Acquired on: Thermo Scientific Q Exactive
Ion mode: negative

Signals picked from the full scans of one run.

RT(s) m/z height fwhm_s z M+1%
187 96.970 6.2e5 29 - -
187 371.104 1.6e5 28 - -
187 105.989 1.6e5 12 - -
187 132.900 1.2e5 22 - -
188 98.967 2.5e5 31 - -
188 300.968 1.1e5 16 - -
188 208.934 6.2e5 13 - -
188 155.865 1.2e5 12 - -
189 210.931 2.6e5 13 - -
189 220.971 1.6e5 15 - -
189 95.952 1.6e5 21 - -
189 136.891 6.6e5 26 - -
189 135.894 2.7e5 25 - -
189 225.051 2.1e5 28 - -
189 130.957 2.0e5 15 - -
190 276.978 4.9e5 39 - -
190 96.922 1.6e5 43 - -
190 94.925 8.8e5 48 - -
190 265.037 2.5e5 36 - -
190 305.056 4.8e5 23 - -
190 256.039 3.1e5 16 - -
190 252.978 1.9e5 14 - -
190 278.975 1.8e5 39 - -
190 275.981 1.3e5 24 - -
190 111.020 1.1e5 38 - -
190 343.029 1.1e5 23 - -
191 110.976 4.8e5 22 - -
191 116.972 1.7e5 36 - -
191 82.954 1.3e5 12 - -
191 119.947 1.3e5 36 - -
192 179.038 8.1e5 46 - -
192 221.030 1.4e5 30 - -
192 341.032 3.0e5 20 - -
192 293.028 2.8e5 12 - -
192 153.981 2.3e5 57 - -
192 314.975 1.4e5 19 - -
192 246.007 1.1e5 24 - -
192 196.994 1.4e5 18 - -
193 161.009 2.4e5 15 - -
196 216.981 7.3e5 8 1 7
197 231.992 1.1e5 8 - -
198 343.072 2.1e5 8 1 32
198 512.268 4.2e5 13 - -
200 840.531 3.6e5 8 - -
200 888.574 1.9e5 9 1 55
201 841.534 1.9e5 8 - -
202 816.530 6.6e5 8 1 49
202 864.574 5.7e5 8 1 49
202 816.574 3.7e5 9 1 51
202 866.588 2.7e5 10 1 45
202 792.531 2.5e5 7 1 46
202 868.605 1.8e5 10 1 47
202 842.545 1.5e5 8 1 63
202 838.559 1.3e5 8 - -
202 231.077 1.3e5 8 - -
202 844.560 1.2e5 8 1 41
203 530.278 1.2e5 8 - -
205 464.301 1.6e5 7 - -
205 619.288 1.1e5 5 1 30
205 500.278 2.2e5 5 1 29
206 241.012 1.5e5 8 - -
207 241.073 2.6e5 8 - -
207 108.996 1.7e5 30 - -
207 558.333 1.5e5 7 1 33
207 582.377 2.9e5 6 1 32
207 313.099 2.0e5 7 - -
207 578.301 1.7e5 7 1 33
207 233.002 1.3e5 8 - -
207 152.035 1.2e5 187 - -
207 602.345 3.7e5 6 1 29
207 218.103 1.9e5 11 - -
207 530.301 1.7e5 9 - -
207 242.078 1.3e5 30 - -
207 578.345 1.3e5 8 1 37
208 197.808 8.6e5 1 - -
208 195.811 6.9e5 1 - -
208 95.025 6.8e5 35 1 6
208 199.805 4.2e5 1 - -
208 554.346 3.5e5 8 1 30
209 293.028 2.8e5 10 - -
209 250.981 4.8e5 11 - -
209 225.026 1.3e5 21 - -
209 156.991 1.1e5 40 - -
210 252.978 1.8e5 12 - -
211 172.958 1.6e5 16 - -
212 76.970 2.4e5 42 - -
215 330.919 1.8e5 46 - -
217 128.999 2.8e5 53 - -
217 130.996 1.9e5 48 - -
221 204.043 1.1e5 18 - -
223 86.025 1.2e5 188 - -
224 286.622 1.2e5 18 - -
225 135.971 3.0e5 72 - -
226 179.038 4.4e5 7 - -
226 292.622 1.4e5 19 - -
227 119.976 2.6e5 56 - -
228 278.606 1.1e5 27 - -
229 157.998 1.2e5 5 - -
230 279.614 6.3e5 23 - -
233 280.115 1.8e5 25 - -
234 145.048 1.9e5 36 - -
235 248.080 1.1e5 16 - -
235 280.622 1.6e5 20 - -
236 130.066 2.5e5 36 - -
236 136.877 1.2e5 42 - -
236 138.875 1.2e5 45 - -
239 116.893 1.1e5 32 - -
239 157.996 1.3e5 8 - -
241 447.134 1.9e5 9 - -
241 186.103 5.9e5 153 - -
241 135.045 4.0e5 86 - -
241 227.201 3.0e5 14 1 17
241 158.126 1.1e5 9 - -
242 160.040 1.4e5 38 - -
244 221.104 1.3e5 40 - -
244 197.038 1.1e5 43 - -
244 208.985 1.9e5 26 - -
244 83.025 4.1e5 33 1 5
245 295.609 2.0e5 18 - -
245 329.152 6.8e5 11 1 20
246 253.123 1.8e5 10 1 18
246 112.985 1.3e5 89 - -
246 236.105 2.1e5 11 1 16
246 221.154 1.6e5 13 1 14
247 199.170 4.5e5 15 1 13
247 118.001 2.6e5 213 - -
249 242.122 2.8e5 8 1 15
249 159.029 2.6e5 18 - -
249 161.009 5.6e5 23 - -
249 531.299 1.1e5 15 - -
250 244.137 2.8e5 8 1 14
251 250.993 3.7e5 18 - -
251 264.008 1.9e5 20 - -
252 223.996 4.5e5 13 1 7
252 235.181 1.1e5 9 - -
252 190.014 3.1e5 17 - -
252 287.611 1.1e5 21 2 34
253 116.004 3.6e5 212 - -
253 171.139 4.6e5 15 1 12
254 172.040 3.7e5 14 - -
254 155.107 1.7e5 9 - -
255 106.041 2.3e5 10 - -
255 179.035 4.4e5 10 1 14
256 107.050 1.5e5 14 - -
256 200.050 1.2e5 10 - -
256 417.231 1.9e5 7 1 23
257 202.090 7.2e5 7 1 10
257 531.272 1.2e5 5 - -
257 145.040 1.1e5 12 - -
257 167.035 1.3e5 9 - -
257 177.040 2.9e5 11 1 8
257 154.014 1.2e5 22 - -
257 365.117 1.2e5 8 - -
258 381.192 2.1e5 7 1 23
258 507.272 2.8e5 6 1 32
258 333.091 1.1e5 7 - -
258 129.092 4.5e5 8 1 9
258 513.271 2.2e5 11 - -
258 183.066 1.5e5 21 - -
259 148.040 4.5e5 129 1 11
259 267.090 4.1e5 7 1 8
259 265.075 5.8e5 7 1 11
260 512.268 7.2e5 12 - -
260 171.102 1.2e5 19 - -
260 255.052 3.7e5 4 1 14
260 215.015 1.5e5 11 - -
260 762.507 1.8e5 5 1 45
260 334.252 1.2e5 4 - -
261 261.034 1.5e5 4 - -
262 71.013 7.3e5 28 - -
262 864.530 3.0e5 5 1 54
262 888.575 1.6e5 5 1 62
262 192.066 1.5e5 8 - -
262 426.185 1.3e5 6 1 28
262 844.560 2.1e5 8 - -
264 840.531 7.3e5 6 1 50
264 864.575 4.7e5 6 1 59
264 845.565 1.1e5 8 - -
265 814.515 2.1e5 6 1 50
265 868.605 1.7e5 8 - -
265 313.099 1.9e5 8 - -
265 101.061 3.9e5 217 - -
266 838.560 1.3e5 6 1 54
268 121.040 2.9e5 17 1 8
268 793.535 2.2e5 9 - -
268 96.970 2.1e5 49 - -
269 792.531 5.4e5 8 - -
269 816.574 3.3e5 8 1 52
269 794.528 1.9e5 8 1 41
275 179.038 3.9e5 85 - -
282 208.934 2.0e5 77 - -
282 219.175 1.4e5 195 - -
287 105.989 1.1e5 116 - -
292 332.059 2.8e5 45 1 12
296 226.004 1.3e5 172 - -
296 222.010 2.0e5 176 - -
297 356.103 1.4e5 41 1 13
298 224.007 2.5e5 174 - -
299 169.007 1.8e5 183 - -
326 257.068 1.2e5 43 - -
353 330.919 1.3e5 146 - -
355 171.004 1.8e5 180 - -
360 106.041 2.2e5 1 - -
378 153.981 1.5e5 48 - -
386 166.051 5.1e5 88 - -
398 169.070 4.7e5 87 - -
400 122.061 2.1e5 79 - -
403 138.056 3.0e5 87 - -
407 839.003 1.3e5 39 - -
408 206.040 4.8e5 83 - -
408 151.059 1.5e5 74 - -
408 106.041 1.4e5 1 - -
408 205.046 1.2e5 70 - -
410 783.005 1.3e5 20 - -
411 697.994 1.2e5 40 - -
415 676.999 1.1e5 10 - -
419 221.154 2.2e5 14 - -
420 236.105 3.2e5 15 - -
421 294.179 6.1e5 15 - -
421 692.669 1.6e5 36 - -
423 481.322 1.4e5 8 - -
424 136.051 1.1e5 67 - -
424 515.326 1.4e5 25 - -
429 83.025 2.9e5 10 - -
430 287.105 1.4e5 4 - -
430 254.623 1.3e5 5 - -
430 241.030 2.5e5 6 - -
430 294.601 1.9e5 4 - -
430 265.075 1.8e5 10 - -
430 243.046 1.6e5 8 - -
430 289.616 1.4e5 2 - -
430 329.671 1.3e5 4 - -
430 592.225 1.1e5 4 - -
430 267.090 1.1e5 12 - -
431 461.249 6.3e5 3 2 50
431 122.976 4.8e5 10 - -
431 286.604 4.2e5 4 - -
431 327.959 1.1e5 3 - -
431 328.162 5.7e5 4 2 39
431 341.170 4.0e5 3 2 57
431 218.034 2.6e5 48 - -
431 208.986 2.6e5 17 - -
431 697.356 1.6e5 4 1 44
431 327.154 1.5e5 4 - -
431 200.050 1.4e5 9 - -
431 356.175 1.3e5 4 - -
431 336.159 6.6e5 3 2 34
431 478.294 5.0e5 4 - -
431 528.308 3.9e5 4 1 34
431 643.288 3.7e5 4 1 30
431 117.019 3.3e5 5 - -
431 923.503 3.1e5 4 1 61
431 329.170 3.0e5 3 - -
431 348.177 2.9e5 4 - -
431 580.360 2.8e5 4 1 32
431 467.155 2.5e5 3 - -
431 576.286 2.5e5 4 1 32
431 504.309 2.2e5 4 1 35
431 189.004 2.2e5 3 - -
431 528.285 2.2e5 3 - -
431 514.660 2.1e5 5 - -
431 490.264 2.0e5 4 - -
431 460.216 1.9e5 3 - -
431 488.247 1.9e5 3 - -
431 335.152 1.8e5 4 - -
431 448.216 1.6e5 3 - -
431 349.167 1.5e5 2 - -
431 478.227 1.5e5 2 - -
431 503.132 1.2e5 3 - -
431 226.012 1.2e5 8 - -
431 462.232 1.1e5 3 - -
431 885.548 1.1e5 4 1 63
431 951.543 1.1e5 3 - -
431 99.009 1.1e5 4 - -
432 410.200 6.3e5 3 1 25
432 544.317 4.7e5 5 1 31
432 508.340 4.0e5 4 1 34
432 343.149 3.1e5 3 2 38
432 604.317 3.0e5 4 - -
432 526.294 2.9e5 4 - -
432 626.346 2.9e5 4 1 32
432 161.009 1.9e5 3 - -
432 314.081 1.7e5 3 2 44
432 337.167 1.6e5 4 - -
432 446.200 1.6e5 3 - -
432 270.618 1.5e5 3 - -
432 498.262 1.5e5 5 - -
432 206.082 1.4e5 6 - -
432 327.181 1.4e5 3 - -
432 297.614 1.4e5 4 - -
432 412.217 1.3e5 3 - -
432 933.532 1.3e5 3 - -
432 518.284 1.2e5 3 - -
432 220.031 1.1e5 32 - -
432 476.278 6.8e5 4 1 29
432 192.066 6.3e5 7 1 13
432 568.267 4.6e5 4 1 34
432 242.176 1.8e5 3 - -
432 645.303 1.8e5 4 - -
432 457.236 1.7e5 4 - -
432 525.302 1.4e5 4 - -
432 681.354 1.4e5 3 - -
432 513.915 1.3e5 4 - -
432 606.310 1.2e5 5 - -
432 572.348 1.2e5 4 - -
432 144.045 1.1e5 7 - -
432 317.160 1.1e5 3 - -
432 506.324 1.1e5 3 - -
432 544.267 3.2e5 5 1 34
432 597.305 1.6e5 4 - -
432 140.986 1.3e5 6 - -
432 201.055 1.1e5 23 - -
432 171.056 1.1e5 5 - -
433 221.034 9.3e5 53 - -
433 260.104 2.8e5 4 - -
433 517.282 2.4e5 4 - -
433 562.335 1.7e5 5 - -
433 546.314 1.7e5 4 - -
433 224.165 1.6e5 11 - -
433 479.297 1.5e5 4 - -
433 154.014 1.4e5 5 - -
433 605.323 1.3e5 4 - -
433 524.298 5.1e5 4 - -
433 595.288 3.8e5 5 1 33
433 433.235 1.9e5 4 - -
433 409.235 1.7e5 5 - -
433 496.268 1.6e5 4 - -
433 481.236 1.1e5 5 - -
433 529.915 1.1e5 4 - -
433 554.656 1.1e5 4 - -
433 142.998 2.5e5 9 - -
433 134.894 1.6e5 8 - -
433 398.104 1.3e5 4 - -
433 271.041 1.2e5 7 - -
434 226.996 3.3e5 18 - -
434 622.997 1.7e5 15 - -
434 210.931 1.2e5 7 - -
434 100.004 2.7e5 15 - -
434 208.934 2.0e5 14 - -
435 571.288 1.8e5 5 - -
436 160.842 7.1e5 2 - -
436 162.839 6.8e5 2 - -
436 164.836 2.1e5 2 - -
436 571.991 1.1e5 46 - -
437 285.126 1.5e5 7 - -
437 245.093 1.5e5 11 - -
437 116.972 1.1e5 23 - -
438 623.995 2.4e5 42 - -
438 183.060 1.3e5 59 - -
438 663.291 1.1e5 6 - -
438 534.990 1.1e5 5 - -
439 330.134 1.3e5 6 - -
440 231.077 2.6e5 12 - -
441 118.041 1.1e5 58 - -
441 639.665 1.3e5 4 - -
441 140.922 1.2e5 3 - -
441 330.919 1.2e5 21 - -
441 142.917 1.2e5 3 - -
441 768.665 1.1e5 18 - -
441 530.278 3.7e5 7 1 30
441 661.275 3.2e5 7 1 33
442 640.997 2.4e5 9 - -
442 835.009 1.2e5 10 - -
443 597.493 1.7e5 44 - -
445 801.338 1.9e5 12 - -
445 140.922 1.3e5 4 - -
445 87.946 1.1e5 4 - -
445 802.004 1.7e5 9 - -
446 803.335 1.6e5 23 - -
446 141.029 1.4e5 6 - -
446 143.027 1.3e5 6 - -
447 766.669 1.9e5 11 - -
447 178.051 1.7e5 7 - -
448 695.998 6.1e5 38 - -
448 598.492 1.4e5 44 - -
448 768.000 1.2e5 28 - -
449 621.998 1.7e5 35 - -
450 872.009 1.4e5 26 - -
450 570.992 1.8e5 33 - -
450 624.994 1.3e5 26 - -
450 555.321 1.2e5 23 - -
450 604.330 1.2e5 11 - -
451 172.098 1.7e5 10 - -
451 498.262 3.2e5 7 1 32
451 406.990 2.3e5 44 - -
451 234.048 1.4e5 25 - -
451 927.673 1.1e5 30 - -
451 462.286 1.1e5 6 - -
452 659.996 2.0e5 34 - -
452 692.003 2.0e5 16 - -
452 263.628 1.7e5 8 - -
452 330.979 1.2e5 11 - -
452 874.005 1.9e5 29 - -
452 587.328 1.7e5 9 - -
452 946.007 1.3e5 39 - -
452 528.263 2.1e5 8 - -
452 243.062 2.1e5 22 - -
453 459.993 1.7e5 30 - -
453 464.301 7.1e5 6 1 28
453 500.278 4.0e5 7 1 36
